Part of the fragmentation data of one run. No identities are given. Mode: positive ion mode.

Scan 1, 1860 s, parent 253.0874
{"mz": [125.1231, 137.1112, 138.0945, 139.1581, 151.0705, 153.0166, 169.0876, 174.9935, 177.0808, 178.1818, 179.1995, 183.1278, 193.1038, 194.1855, 195.0020, 196.0951, 197.1593, 207.0526, 210.9836, 217.1390, 235.2032, 236.2253],
 "i": [4, 8, 8, 6, 10, 4, 14, 9, 9, 10, 4, 3, 39, 3, 52, 19, 7, 13, 60, 19, 100, 11]}

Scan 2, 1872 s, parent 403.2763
{"mz": [136.9054, 283.2739, 319.3400, 329.2737, 330.3445, 335.3893, 343.2001, 345.1490, 347.2831, 361.3411, 367.4343, 385.3464, 386.2195],
 "i": [18, 4, 2, 100, 5, 3, 4, 3, 2, 2, 5, 32, 3]}

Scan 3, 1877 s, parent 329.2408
{"mz": [137.1038, 175.0623, 177.0970, 183.1299, 189.1309, 195.1423, 197.1487, 209.1169, 211.1884, 239.1603, 245.2280, 251.0809, 253.0154, 255.1501, 268.1378, 269.2166, 270.1955, 271.3100, 293.2826, 299.3121, 311.1639, 312.2893],
 "i": [20, 10, 7, 20, 7, 20, 25, 16, 7, 9, 7, 48, 87, 58, 17, 18, 7, 8, 7, 16, 100, 20]}

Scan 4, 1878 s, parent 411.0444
{"mz": [216.9976, 329.2768, 351.2310, 392.3997, 393.2907],
 "i": [100, 41, 4, 4, 12]}

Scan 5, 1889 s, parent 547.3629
{"mz": [164.9836, 241.0156, 262.8835, 407.3249, 411.2096, 459.4654, 469.5171, 471.4604, 473.4742, 485.4286, 487.3463, 488.6897, 489.3846, 491.5052, 501.3722, 502.4826, 503.4616, 511.2928, 512.4274, 529.4075, 530.4461, 539.1335],
 "i": [5, 7, 9, 6, 7, 8, 7, 6, 5, 12, 26, 12, 28, 6, 7, 6, 5, 6, 5, 100, 36, 8]}

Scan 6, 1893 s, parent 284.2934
{"mz": [95.0993, 137.0472, 166.0926, 169.1010, 172.1201, 182.1047, 197.1891, 207.1856, 209.1616, 223.1204, 224.0839, 225.0500, 227.1645, 228.2494, 229.2235, 240.1151, 241.1859, 242.3038, 243.1682, 266.1944, 267.1767, 284.2912],
 "i": [4, 7, 4, 5, 4, 9, 5, 5, 5, 8, 16, 6, 5, 8, 6, 5, 4, 12, 5, 94, 100, 94]}

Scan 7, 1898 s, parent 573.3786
{"mz": [267.0439, 311.2360, 379.2397, 441.2626, 485.1327, 489.2102, 491.1977, 492.1678, 499.3537, 501.3264, 510.2865, 513.2040, 514.3950, 515.3873, 516.3214, 527.3693, 529.4616, 537.5189, 541.3595, 554.8511, 555.5369, 556.5070],
 "i": [29, 15, 45, 21, 27, 16, 31, 18, 19, 13, 22, 76, 21, 92, 19, 20, 17, 15, 15, 91, 100, 46]}

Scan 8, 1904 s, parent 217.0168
{"mz": [111.1047, 114.1243, 114.8855, 129.1060, 130.1180, 155.0290, 156.0131, 157.1050, 158.0266, 161.2110, 173.0561, 175.1412, 175.9425, 189.1801, 199.0616, 199.9626],
 "i": [7, 6, 2, 6, 3, 48, 4, 100, 8, 2, 57, 16, 14, 5, 59, 3]}

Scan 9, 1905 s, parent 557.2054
{"mz": [183.1591, 250.9927, 340.0586, 357.3764, 363.2704, 371.3917, 425.2806, 452.4495, 469.5122, 472.1962, 475.4273, 481.2982, 497.4648, 498.4024, 499.3507, 511.4792, 521.5698, 538.5435, 539.5578, 540.3260, 545.7671, 548.6908],
 "i": [22, 3, 22, 21, 8, 2, 2, 9, 3, 23, 4, 4, 7, 3, 10, 3, 3, 14, 55, 100, 3, 3]}

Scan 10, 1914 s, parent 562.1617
{"mz": [270.3076, 361.3394, 362.3088, 390.4525, 421.4125, 445.2403, 461.4280, 462.4242, 473.4145, 499.4603, 501.4839, 502.2733, 503.3484, 504.2777, 515.3494, 516.4412, 517.4185, 518.3298, 527.4733, 543.4237, 544.4409, 545.3345],
 "i": [9, 77, 27, 6, 9, 8, 10, 6, 8, 13, 20, 18, 15, 21, 8, 19, 40, 12, 11, 49, 100, 26]}

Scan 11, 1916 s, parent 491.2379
{"mz": [124.9099, 125.0002, 142.9383, 164.9204, 173.1431, 184.0734, 184.8886, 184.9858, 206.9763, 208.9823, 222.9738, 223.9773, 224.9783, 263.2360, 284.8825, 329.2418, 379.1953, 435.2610, 487.2056, 488.2223, 489.2228, 491.2383],
 "i": [2, 2, 3, 3, 2, 3, 12, 13, 10, 2, 2, 10, 70, 2, 2, 5, 2, 2, 13, 7, 50, 100]}

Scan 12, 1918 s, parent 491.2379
{"mz": [164.7994, 184.8551, 206.9631, 329.2776, 379.2181, 389.3841, 403.2905, 405.9287, 415.1683, 429.2734, 430.7950, 431.4171, 433.3359, 434.3562, 435.2525, 455.3787, 472.4630, 473.4184, 474.4146, 481.9917, 488.2662, 489.1909],
 "i": [11, 15, 36, 15, 9, 13, 9, 8, 7, 9, 9, 36, 21, 7, 29, 10, 12, 100, 21, 7, 6, 28]}

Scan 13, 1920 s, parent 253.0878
{"mz": [58.9887, 110.9568, 122.9914, 137.1194, 141.0298, 151.0708, 155.0656, 165.1573, 169.0125, 175.0772, 177.1609, 178.2066, 193.0620, 194.9930, 196.1266, 197.1425, 207.1611, 210.9864, 217.1521, 225.2390, 235.1299, 236.0974],
 "i": [29, 3, 3, 5, 4, 3, 4, 3, 6, 4, 4, 4, 39, 62, 11, 3, 4, 53, 10, 3, 100, 14]}

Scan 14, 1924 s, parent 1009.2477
{"mz": [547.5510, 645.4625, 702.5759, 703.3895, 725.3361, 726.4131, 898.8101, 923.7990, 924.4576, 929.9613, 938.7607, 941.7899, 950.1620, 951.0353, 951.8596, 965.7454, 967.6201, 977.4767, 986.8918, 990.9462, 991.9130, 1001.0086],
 "i": [9, 13, 25, 69, 25, 11, 11, 19, 22, 10, 9, 18, 9, 100, 63, 9, 21, 13, 11, 16, 50, 16]}

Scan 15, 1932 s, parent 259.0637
{"mz": [84.0872, 123.1452, 129.1685, 147.0278, 149.1643, 157.0644, 161.0675, 167.0886, 171.1755, 176.9669, 189.0950, 199.1057, 201.1706, 203.0002, 216.1632, 217.1094, 217.9911, 223.2134, 224.1834, 229.1286, 241.1168, 242.1532],
 "i": [7, 10, 9, 20, 20, 45, 8, 8, 7, 18, 12, 61, 12, 14, 13, 61, 9, 8, 18, 21, 100, 77]}

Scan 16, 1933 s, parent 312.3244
{"mz": [137.0506, 178.1955, 181.1750, 224.2386, 227.0169, 238.1910, 239.2868, 240.2967, 252.1792, 253.2112, 254.2499, 255.1618, 256.2660, 257.2649, 267.3199, 268.2921, 270.1739, 271.1675, 278.2639, 283.1185, 294.1962, 295.2236],
 "i": [7, 7, 7, 7, 23, 12, 12, 63, 20, 28, 10, 11, 65, 12, 13, 7, 8, 9, 8, 6, 100, 29]}

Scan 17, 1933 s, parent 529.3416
{"mz": [122.0700, 128.9533, 164.9200, 167.1083, 194.1007, 211.0538, 212.0835, 241.8932, 267.1139, 274.1161, 353.9549, 405.6803, 417.2176, 420.8023, 467.0088, 473.2798, 492.7826, 511.9680, 529.3414],
 "i": [3, 7, 4, 3, 2, 4, 2, 2, 8, 2, 2, 3, 54, 2, 2, 100, 3, 3, 40]}

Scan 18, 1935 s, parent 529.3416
{"mz": [408.3213, 417.3351, 444.3565, 445.3187, 469.3890, 471.3325, 473.3445, 511.3982, 512.3348, 521.4761],
 "i": [3, 6, 9, 4, 5, 4, 100, 12, 6, 3]}

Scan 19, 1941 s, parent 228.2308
{"mz": [88.0600, 112.1265, 112.9778, 114.0964, 128.0323, 136.8437, 139.1293, 150.0988, 154.0661, 155.1333, 167.9398, 169.0356, 170.0512, 174.7969, 182.1848, 185.1943, 186.0655, 186.8989, 192.0918, 193.1403, 210.1611, 211.1525],
 "i": [13, 11, 8, 4, 24, 4, 6, 11, 5, 13, 29, 10, 22, 4, 4, 4, 24, 9, 9, 38, 79, 100]}

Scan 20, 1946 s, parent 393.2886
{"mz": [72.0896, 109.0795, 113.0585, 114.0795, 123.0803, 148.9538, 149.9628, 150.9668, 166.9883, 167.9921, 168.9807, 261.0680, 262.1751, 263.2140, 279.1841, 280.1517, 281.1788, 333.3181, 351.3693, 375.3455, 376.3044, 384.6747],
 "i": [6, 4, 26, 19, 4, 100, 75, 50, 24, 11, 17, 8, 14, 8, 18, 57, 91, 15, 6, 87, 24, 7]}

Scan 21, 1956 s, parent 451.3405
{"mz": [91.9683, 95.0846, 109.1008, 123.1164, 128.9529, 137.1298, 153.8438, 155.0110, 177.9859, 196.1730, 254.9855, 327.8942, 330.0652, 348.8689, 374.2285, 433.4026, 434.4299],
 "i": [31, 33, 34, 83, 100, 31, 37, 42, 33, 27, 29, 30, 36, 61, 27, 62, 38]}

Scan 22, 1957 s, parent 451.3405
{"mz": [154.9351, 195.1050, 277.3180, 295.3363, 335.2840, 351.3153, 363.3403, 366.8925, 377.1893, 378.4272, 391.1816, 392.2588, 393.1072, 405.4339, 407.3204, 409.3406, 415.4024, 423.4832, 430.1550, 433.3873, 434.4230, 451.3441],
 "i": [5, 6, 5, 5, 6, 5, 5, 6, 10, 14, 14, 12, 16, 7, 7, 6, 12, 5, 4, 100, 45, 57]}

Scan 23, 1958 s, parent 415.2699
{"mz": [171.0047, 172.0082, 189.0153, 190.0185, 191.0194, 301.1400, 302.1434, 303.1459, 415.2709],
 "i": [14, 7, 33, 17, 3, 49, 100, 18, 53]}

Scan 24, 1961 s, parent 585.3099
{"mz": [194.9130, 227.2101, 249.0441, 339.2105, 372.2313, 377.7954, 391.3561, 413.3234, 448.4786, 453.3812, 483.3091, 500.1607, 501.2993, 510.4470, 511.4451, 525.3063, 526.5037, 528.3415, 529.3193, 549.5300, 567.4391, 568.3818],
 "i": [51, 6, 6, 8, 8, 7, 13, 57, 6, 7, 13, 9, 10, 9, 7, 40, 11, 8, 29, 21, 100, 46]}

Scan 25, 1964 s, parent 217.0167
{"mz": [111.0200, 113.0992, 114.9502, 133.0162, 154.9775, 157.0183, 157.9871, 159.0553, 161.1992, 173.0913, 175.1443, 175.9554, 189.1179, 198.0741, 199.0537, 200.1497],
 "i": [12, 2, 6, 8, 45, 100, 5, 4, 6, 70, 7, 19, 9, 4, 75, 3]}

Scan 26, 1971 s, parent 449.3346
{"mz": [109.0171, 125.0296, 137.0253, 140.1213, 291.0479, 319.2981, 363.9874, 364.9751, 371.3431, 373.4015, 375.3537, 377.2133, 389.2809, 391.3158, 393.3209, 403.3717, 405.1849, 406.4170, 431.4292, 432.3131, 433.1633, 438.4433],
 "i": [5, 8, 9, 5, 8, 7, 6, 5, 5, 9, 7, 7, 37, 13, 6, 9, 5, 5, 100, 15, 6, 7]}

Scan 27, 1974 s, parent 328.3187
{"mz": [72.0462, 170.1062, 184.1768, 198.1629, 212.1592, 226.1631, 240.2074, 251.1079, 252.0905, 252.9972, 268.2631, 270.3385, 292.2631, 298.2650, 299.2537, 310.2783, 311.1988],
 "i": [4, 4, 3, 3, 4, 4, 4, 2, 2, 4, 5, 6, 2, 100, 3, 43, 10]}

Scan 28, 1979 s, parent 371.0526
{"mz": [102.0910, 116.9675, 159.0148, 192.8974, 195.0356, 268.9485, 310.9958, 314.3407, 329.0066, 353.0435, 371.0530],
 "i": [2, 11, 3, 2, 100, 7, 9, 8, 12, 5, 5]}

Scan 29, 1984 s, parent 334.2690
{"mz": [96.9716, 128.9531, 228.8235, 255.7286, 276.9180, 285.3273, 316.2317],
 "i": [31, 100, 35, 38, 44, 37, 42]}

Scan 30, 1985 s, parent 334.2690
{"mz": [96.9980, 122.0984, 123.0636, 152.0095, 178.0789, 187.0110, 205.1815, 208.0738, 215.2125, 230.1323, 249.8836, 252.9290, 256.1273, 264.1954, 274.1946, 275.1303, 278.3163, 288.2660, 293.2139, 298.1310, 315.3468, 316.2656],
 "i": [13, 6, 14, 8, 16, 8, 12, 11, 11, 6, 38, 6, 18, 23, 14, 11, 8, 10, 8, 6, 14, 100]}

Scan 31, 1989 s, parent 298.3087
{"mz": [85.1037, 111.0965, 116.1145, 137.0892, 184.9674, 198.1801, 211.1738, 214.2159, 220.2480, 226.0240, 238.2467, 239.2434, 240.2085, 254.0056, 255.1382, 256.1810, 262.2825, 263.2313, 264.1575, 270.3285, 280.2424, 281.2443],
 "i": [6, 6, 5, 5, 4, 4, 3, 4, 4, 4, 12, 10, 5, 4, 6, 8, 11, 15, 6, 4, 100, 75]}

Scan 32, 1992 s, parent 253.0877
{"mz": [58.9849, 97.0871, 99.0252, 123.0892, 125.1091, 139.0435, 150.9242, 169.0490, 175.0745, 178.1234, 189.1145, 193.0416, 194.9198, 196.0860, 197.1277, 207.1758, 210.9692, 212.0114, 217.0002, 225.1559, 235.1061, 236.1580],
 "i": [22, 5, 3, 6, 4, 4, 7, 10, 7, 5, 7, 44, 65, 26, 5, 7, 61, 5, 9, 3, 100, 20]}

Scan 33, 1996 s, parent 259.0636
{"mz": [128.9460, 135.1584, 147.1220, 149.0989, 150.0868, 156.8866, 159.0623, 167.1051, 174.0449, 177.1494, 182.1013, 185.1023, 189.0256, 199.1184, 200.0320, 201.0679, 213.0034, 217.0051, 223.2405, 229.1465, 241.1592, 242.1112],
 "i": [12, 19, 73, 18, 17, 29, 17, 12, 13, 14, 14, 18, 26, 36, 13, 20, 26, 71, 23, 20, 100, 66]}

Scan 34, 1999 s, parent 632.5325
{"mz": [363.3057, 364.2393, 365.2571, 475.5062, 476.4074, 477.4160, 478.5012, 502.4133, 503.4194, 518.4484, 519.4245, 520.4086, 521.4526, 559.5865, 615.4963, 616.6343, 617.6053],
 "i": [2, 5, 3, 4, 19, 23, 7, 3, 3, 23, 100, 68, 5, 3, 2, 4, 3]}

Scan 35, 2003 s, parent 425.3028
{"mz": [211.1319, 219.1565, 245.2420, 281.2231, 295.2388, 301.2103, 313.2769, 337.3603, 339.3315, 341.1432, 343.0091, 351.4293, 365.3225, 366.2303, 367.4437, 368.3062, 369.2833, 370.2788, 389.4163, 407.4067, 408.3538, 417.0838],
 "i": [2, 3, 3, 3, 4, 4, 11, 2, 3, 26, 3, 3, 13, 3, 3, 3, 100, 9, 3, 35, 10, 3]}

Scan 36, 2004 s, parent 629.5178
{"mz": [363.3005, 364.3118, 431.4000, 475.4776, 476.4676, 501.4996, 517.5106, 518.4706, 543.5476, 558.5505, 615.5394],
 "i": [5, 2, 2, 14, 20, 3, 11, 100, 2, 3, 3]}

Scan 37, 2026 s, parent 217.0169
{"mz": [111.0327, 114.9527, 128.9838, 133.0363, 147.0945, 149.0007, 155.0951, 156.9960, 158.0692, 161.0883, 173.0394, 174.9465, 175.9662, 194.0346, 199.1286],
 "i": [6, 10, 4, 5, 6, 4, 59, 100, 17, 5, 45, 14, 14, 3, 83]}

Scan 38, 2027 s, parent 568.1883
{"mz": [371.0854, 482.7855, 505.5973, 507.4697, 508.4920, 510.3749, 511.4097, 517.7591, 519.1012, 523.6824, 526.1606, 532.2308, 533.1630, 549.5202, 550.3939, 551.4022, 557.1003],
 "i": [41, 4, 2, 4, 3, 3, 2, 3, 100, 3, 3, 3, 3, 8, 17, 8, 2]}

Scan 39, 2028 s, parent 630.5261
{"mz": [363.2744, 364.2783, 432.3385, 433.3428, 454.9717, 475.3977, 476.4034, 477.4082, 501.4131, 518.4023, 519.4054, 545.4622, 558.4903, 615.5026, 616.5090, 630.5274],
 "i": [1, 1, 1, 1, 1, 3, 5, 2, 1, 12, 13, 1, 1, 1, 1, 100]}

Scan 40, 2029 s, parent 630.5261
{"mz": [364.3180, 432.4188, 433.4880, 475.4969, 476.4168, 477.5228, 478.5543, 502.5548, 518.4217, 519.4563, 520.4426, 544.5229, 545.5922, 613.5220, 614.6360, 616.5292],
 "i": [3, 3, 3, 8, 18, 13, 3, 3, 62, 100, 11, 2, 3, 5, 2, 2]}

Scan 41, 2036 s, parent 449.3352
{"mz": [123.0727, 165.1348, 290.2337, 291.1360, 333.1480, 346.9108, 347.8006, 365.1674, 375.4239, 387.3399, 389.3369, 390.4720, 391.4254, 392.3026, 393.3253, 403.3789, 405.0516, 405.9336, 408.3474, 413.2719, 431.3969, 432.3260],
 "i": [4, 3, 3, 4, 4, 6, 3, 6, 3, 3, 26, 7, 13, 4, 5, 3, 5, 3, 4, 5, 100, 7]}

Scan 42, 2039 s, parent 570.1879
{"mz": [355.7633, 371.0435, 372.0800, 373.1015, 471.2143, 483.3819, 485.1029, 488.4579, 505.1600, 509.5670, 510.3458, 511.3975, 512.4736, 513.3581, 521.1727, 527.4053, 537.4756, 551.4263, 552.3811, 553.4860, 561.2338, 562.0363],
 "i": [6, 27, 10, 25, 5, 7, 15, 6, 7, 18, 6, 8, 10, 5, 100, 6, 5, 28, 41, 56, 8, 12]}

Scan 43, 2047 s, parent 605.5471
{"mz": [149.1731, 247.2515, 265.2267, 267.2344, 325.3041, 435.2792, 475.5068, 500.3451, 509.3568, 520.1008, 521.1493, 531.4893, 543.7205, 545.5775, 547.4612, 549.1658, 561.4083, 569.5787, 570.2922, 587.4638, 588.5012, 589.6385],
 "i": [6, 11, 51, 19, 5, 7, 5, 7, 6, 9, 14, 11, 8, 31, 15, 6, 10, 13, 10, 100, 30, 5]}

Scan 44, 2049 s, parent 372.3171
{"mz": [111.0437, 128.9683, 130.0311, 146.9086, 148.1255, 195.0494, 242.1939, 259.3216, 260.1660, 283.3337, 287.0806, 291.0399, 311.3787, 313.2963, 314.1180, 315.0230, 330.1019, 336.3655, 354.2982, 355.3232, 356.0924, 357.2068],
 "i": [7, 25, 6, 18, 9, 5, 13, 30, 45, 10, 8, 9, 5, 10, 6, 7, 17, 6, 100, 38, 52, 10]}

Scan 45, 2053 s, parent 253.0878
{"mz": [59.0917, 111.1397, 123.0547, 124.9531, 134.9429, 137.1306, 138.1356, 151.0413, 168.9902, 175.0377, 178.2168, 181.2275, 193.0117, 194.1502, 195.0810, 196.1929, 197.1213, 207.1581, 211.0836, 217.2232, 235.1590, 236.0785],
 "i": [19, 4, 5, 4, 3, 7, 7, 6, 10, 7, 5, 4, 32, 3, 35, 17, 5, 8, 58, 11, 100, 15]}

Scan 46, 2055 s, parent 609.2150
{"mz": [355.1076, 415.1762, 447.4337, 467.3799, 491.4861, 507.0437, 519.2838, 520.6005, 524.0168, 525.0757, 547.2635, 548.5627, 549.4823, 551.5748, 564.7352, 565.3959, 573.1300, 573.8378, 579.7225, 590.8254, 591.5511, 592.4849],
 "i": [30, 8, 8, 8, 8, 8, 10, 8, 12, 19, 10, 13, 20, 20, 10, 9, 15, 13, 15, 20, 100, 59]}

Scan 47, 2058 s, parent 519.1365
{"mz": [281.0194, 299.0963, 363.3236, 364.3001, 375.2674, 432.4986, 433.7866, 445.4799, 459.1656, 460.4091, 461.4086, 462.3247, 463.3640, 473.5239, 475.2900, 483.4087, 489.5079, 500.5982, 501.4813, 502.5180, 503.1695, 510.7209],
 "i": [43, 12, 8, 11, 7, 11, 13, 9, 22, 11, 22, 7, 10, 10, 10, 15, 8, 33, 100, 27, 75, 21]}

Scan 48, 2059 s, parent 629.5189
{"mz": [363.2730, 364.2809, 431.3355, 452.9743, 461.3331, 475.3976, 487.3977, 500.4051, 517.3958, 543.4602, 556.4662, 557.4753, 614.4979, 629.5198],
 "i": [2, 1, 18, 1, 2, 8, 3, 1, 34, 7, 1, 1, 2, 100]}

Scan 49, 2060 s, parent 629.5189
{"mz": [364.2509, 431.3274, 461.3206, 475.4040, 476.4078, 487.3769, 517.3979, 518.3826, 543.4460, 599.5511, 629.5192],
 "i": [4, 23, 6, 9, 3, 8, 100, 7, 16, 2, 9]}

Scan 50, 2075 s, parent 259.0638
{"mz": [134.8981, 137.0279, 147.0000, 149.0130, 158.9245, 161.0032, 163.1787, 175.1363, 183.1338, 185.0653, 187.0865, 199.1547, 203.1089, 213.1060, 217.0022, 228.0866, 228.9928, 231.1682, 239.1042, 241.1216, 242.0407, 244.2083],
 "i": [23, 14, 26, 9, 27, 13, 8, 8, 12, 10, 12, 24, 21, 16, 56, 14, 10, 8, 9, 100, 32, 10]}

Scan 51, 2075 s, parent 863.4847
{"mz": [184.0712, 265.0050, 283.0181, 443.2523, 581.4758, 603.4572, 605.2987, 621.4688, 701.4214, 776.5239, 863.4864],
 "i": [3, 3, 30, 8, 8, 100, 3, 15, 2, 5, 22]}

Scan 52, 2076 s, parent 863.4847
{"mz": [283.0858, 443.2219, 581.5192, 603.5071, 604.5880, 621.5433, 701.4980, 776.6245, 779.0571, 803.7872, 804.5648, 845.5989, 863.4910],
 "i": [3, 3, 3, 100, 27, 9, 3, 8, 3, 2, 4, 6, 24]}

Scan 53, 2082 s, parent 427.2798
{"mz": [111.0402, 129.0186, 185.1343, 269.2533, 287.2980, 289.1310, 297.0824, 301.3396, 309.3407, 315.3220, 329.2892, 343.2012, 345.1528, 353.3955, 367.2613, 369.2055, 371.4425, 381.4446, 384.9514, 391.3747, 409.2374, 410.2780],
 "i": [10, 23, 16, 96, 39, 7, 8, 9, 9, 43, 8, 16, 8, 17, 24, 22, 12, 10, 12, 15, 100, 37]}

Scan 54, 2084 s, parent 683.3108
{"mz": [309.2578, 392.4808, 429.1455, 585.5735, 623.5694, 625.5616, 639.5301, 647.3546, 664.6770, 665.6777, 666.3203, 674.3425],
 "i": [7, 2, 3, 4, 4, 5, 2, 3, 6, 21, 100, 3]}

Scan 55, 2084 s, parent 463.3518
{"mz": [94.0993, 98.0184, 102.0321, 103.9336, 109.1011, 123.1164, 128.9529, 146.9093, 184.0695, 186.9331, 193.0844, 217.9579, 223.9275, 245.7957, 250.9185, 262.2295, 286.2612, 290.9334, 322.9498, 413.3089, 413.8873, 445.4066],
 "i": [37, 29, 38, 29, 36, 50, 100, 31, 32, 33, 57, 31, 38, 32, 34, 33, 38, 36, 30, 34, 44, 70]}

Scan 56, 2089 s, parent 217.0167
{"mz": [96.9509, 111.0300, 114.0604, 115.0151, 129.1166, 133.1100, 140.0003, 142.8494, 147.1266, 155.0890, 157.0278, 158.0202, 159.0706, 161.0548, 173.0332, 174.0534, 175.1205, 176.0896, 189.1518, 199.1382],
 "i": [2, 11, 12, 4, 11, 4, 3, 3, 3, 43, 100, 10, 4, 4, 72, 12, 26, 17, 17, 69]}

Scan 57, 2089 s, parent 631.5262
{"mz": [140.1072, 363.2709, 364.2745, 431.3334, 432.3385, 433.3409, 454.9709, 462.3378, 475.3954, 476.4006, 477.4034, 489.4019, 517.3961, 518.3990, 519.4016, 544.4639, 545.4651, 557.4661, 558.4782, 559.4877, 616.5091, 631.5264],
 "i": [1, 1, 1, 2, 7, 5, 1, 1, 2, 8, 3, 1, 2, 12, 15, 3, 3, 1, 1, 1, 1, 100]}

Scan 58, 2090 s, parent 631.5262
{"mz": [364.3346, 365.3962, 431.3927, 432.3944, 433.3882, 462.4582, 463.4616, 475.4832, 476.4701, 477.4642, 488.4725, 489.4716, 517.5091, 518.4869, 519.4719, 520.4509, 544.5547, 545.5620, 558.6241, 575.5829, 601.5714, 613.5361],
 "i": [3, 4, 7, 19, 16, 3, 4, 4, 13, 8, 5, 6, 12, 73, 100, 4, 11, 18, 2, 2, 3, 3]}

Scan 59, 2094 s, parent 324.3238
{"mz": [81.0795, 83.1128, 86.0493, 97.1351, 109.1348, 123.0488, 193.1524, 213.1211, 222.2394, 226.2391, 239.0091, 240.1958, 243.0366, 253.2144, 254.2914, 264.2821, 265.1898, 268.3080, 282.3193, 289.2831, 306.2714, 307.2066],
 "i": [21, 7, 13, 6, 13, 11, 8, 9, 7, 12, 18, 25, 7, 18, 16, 13, 19, 28, 100, 7, 78, 53]}

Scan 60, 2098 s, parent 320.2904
{"mz": [110.0525, 124.1210, 128.8871, 136.0724, 152.0349, 164.1634, 181.0873, 199.1076, 209.1948, 227.0522, 234.2260, 239.0076, 250.2896, 260.2407, 261.0525, 262.2060, 264.3142, 275.1637, 276.1294, 292.2757, 302.3663, 303.2495],
 "i": [16, 15, 11, 9, 11, 28, 10, 9, 17, 8, 11, 58, 12, 21, 14, 18, 20, 8, 12, 12, 81, 100]}

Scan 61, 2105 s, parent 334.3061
{"mz": [94.9350, 101.0658, 123.0831, 137.0471, 161.0501, 166.1568, 178.2246, 203.1834, 207.2193, 215.1743, 220.1242, 246.2853, 250.0611, 274.2536, 276.2164, 288.3116, 291.1631, 292.0523, 299.2554, 302.3314, 306.3810, 316.3379],
 "i": [7, 4, 3, 3, 6, 4, 8, 4, 6, 4, 4, 7, 10, 13, 7, 5, 3, 4, 4, 10, 8, 100]}

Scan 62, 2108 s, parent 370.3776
{"mz": [95.0849, 97.1006, 109.1009, 111.1162, 116.9675, 123.1164, 128.9531, 159.0147, 195.0355, 268.9491, 310.9960, 323.3300, 329.0062, 352.3555, 353.0422],
 "i": [3, 3, 3, 2, 12, 2, 3, 2, 100, 7, 9, 3, 11, 17, 4]}

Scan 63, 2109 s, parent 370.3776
{"mz": [95.0425, 123.0935, 124.0616, 161.0596, 195.0040, 227.1550, 235.2242, 269.0666, 294.9316, 296.3671, 310.3153, 310.9973, 316.3002, 323.3515, 328.9626, 334.3061, 335.2769, 340.3965, 352.3145, 353.2082, 355.0467, 362.3239],
 "i": [2, 4, 4, 2, 12, 3, 2, 3, 6, 2, 8, 7, 2, 9, 55, 12, 11, 4, 100, 21, 23, 3]}

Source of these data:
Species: Homo sapiens
Instrument: LTQ Orbitrap Velos
Preparation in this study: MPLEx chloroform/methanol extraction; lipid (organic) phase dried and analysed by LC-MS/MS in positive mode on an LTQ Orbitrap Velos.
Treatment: MERS-CoV delta16 mutant infection
Time: 0 hours
Material: Calu-3 2B4 cells
Method: lipidomics, positive mode
Dataset: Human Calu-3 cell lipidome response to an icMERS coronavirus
